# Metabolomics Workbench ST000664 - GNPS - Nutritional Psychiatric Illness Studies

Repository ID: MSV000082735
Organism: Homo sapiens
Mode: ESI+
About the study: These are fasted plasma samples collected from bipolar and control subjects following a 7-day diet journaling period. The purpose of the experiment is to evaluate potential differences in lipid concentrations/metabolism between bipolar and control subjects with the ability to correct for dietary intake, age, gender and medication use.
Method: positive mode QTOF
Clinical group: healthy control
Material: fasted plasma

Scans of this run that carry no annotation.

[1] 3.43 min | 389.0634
116.968;34
134.978;4
195.036;100
371.053;18
389.065;5

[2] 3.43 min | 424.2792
133.086;14
177.112;12
222.124;17
237.148;100
239.147;26
239.167;21
266.153;40
323.207;12
323.223;77
341.231;19
364.199;16
364.256;13
383.242;22
407.342;34

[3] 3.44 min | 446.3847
59.063;61
60.066;8
97.105;4
309.212;6
342.019;5
411.331;9
411.362;5
429.367;7
429.404;4
446.379;100

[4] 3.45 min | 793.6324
221.176;72
250.168;11
250.179;14
266.163;7
266.178;10
294.168;11
408.307;100
599.468;56
705.419;22
731.494;11
793.623;64

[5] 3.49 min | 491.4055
59.063;41
195.039;5
210.187;6
323.105;5
371.232;10
372.255;5
379.164;8
394.321;5
409.291;13
431.250;24
435.227;7
447.189;6
474.348;10
491.403;100

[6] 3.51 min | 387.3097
95.085;8
105.072;12
107.084;8
109.099;8
116.967;21
135.118;11
176.148;10
193.056;11
195.035;11
313.274;100
327.079;20
327.296;24
369.309;12
370.274;11

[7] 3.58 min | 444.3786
59.063;72
121.064;4
177.038;6
178.018;3
250.170;5
309.238;4
409.310;4
444.379;100

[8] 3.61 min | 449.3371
59.062;100
129.055;10
195.036;20
279.233;8
341.314;8
342.303;30
342.321;17
381.300;7
396.327;15
414.328;54
414.345;7
432.340;19
432.366;9
449.337;78

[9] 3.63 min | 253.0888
59.063;44
116.968;65
134.980;6
195.036;100
253.088;12

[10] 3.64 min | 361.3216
57.072;5
81.074;5
83.075;13
96.089;5
116.972;15
163.070;4
163.075;9
240.997;32
256.942;14
269.277;19
343.019;13
343.310;100
361.323;30

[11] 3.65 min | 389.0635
116.968;25
195.036;100
371.053;23
389.065;9

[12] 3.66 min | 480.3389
281.051;5
286.309;100
463.397;18

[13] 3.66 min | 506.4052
113.059;8
187.090;14
195.038;6
196.041;13
197.039;6
267.266;23
341.306;90
355.282;31
359.314;26
397.327;91
471.372;100
489.369;21
489.387;20
506.411;40

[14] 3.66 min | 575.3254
217.017;100
381.292;4
381.306;5
575.318;13

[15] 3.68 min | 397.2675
57.036;3
57.073;3
101.063;5
113.062;5
149.023;14
150.028;8
216.952;7
314.980;21
323.224;58
341.232;13
380.211;17
397.273;100

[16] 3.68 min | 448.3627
85.102;5
129.053;15
195.034;9
196.044;6
254.093;9
341.301;93
383.311;39
395.309;10
413.327;100
430.102;5
430.358;10
431.333;58
448.366;67

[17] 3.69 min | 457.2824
323.225;97
341.237;18
397.259;12
457.281;100

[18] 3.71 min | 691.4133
332.296;5
333.289;6
381.298;18
382.297;13
674.345;2
691.412;100

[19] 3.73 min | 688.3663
105.071;13
219.089;9
271.137;8
285.173;18
313.144;11
381.193;9
431.224;36
483.184;7
508.872;9
549.264;12
551.281;71
671.336;83
671.382;9
688.365;100

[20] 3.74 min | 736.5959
267.269;8
268.270;9
341.303;37
342.308;50
343.311;27
359.315;51
360.318;78
361.319;55
376.342;25
377.344;42
378.289;100
378.348;26
557.442;94
736.596;12

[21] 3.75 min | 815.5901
323.223;22
341.236;6
397.263;11
415.270;6
457.282;100
663.521;8
681.531;10
755.566;42
815.587;98

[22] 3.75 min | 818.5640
323.224;14
341.237;4
397.261;5
460.256;64
478.267;3
755.566;4
818.563;100

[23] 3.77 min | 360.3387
57.073;5
267.268;4
268.271;20
286.282;5
342.309;100

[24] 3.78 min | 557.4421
223.049;4
245.160;9
323.226;24
341.240;6
378.289;100
415.271;9
557.444;72

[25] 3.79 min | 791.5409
184.075;1
323.226;17
341.237;5
397.262;8
415.274;9
433.238;6
489.306;2
663.525;15
681.531;18
755.568;30
791.544;100

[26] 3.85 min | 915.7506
378.291;46
557.442;100
736.594;27

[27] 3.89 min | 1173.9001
457.283;27
663.522;5
755.569;27
815.591;100
1173.908;8

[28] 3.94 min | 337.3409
59.063;6
67.056;5
81.071;5
95.090;6
109.103;7
121.102;6
126.095;5
161.136;5
162.137;7
201.047;6
216.950;8
279.092;21
302.293;19
320.303;100

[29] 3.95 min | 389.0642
116.969;27
134.979;4
195.037;100
371.055;19
389.065;5

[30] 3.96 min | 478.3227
116.968;4
195.037;24
284.295;100
478.325;13
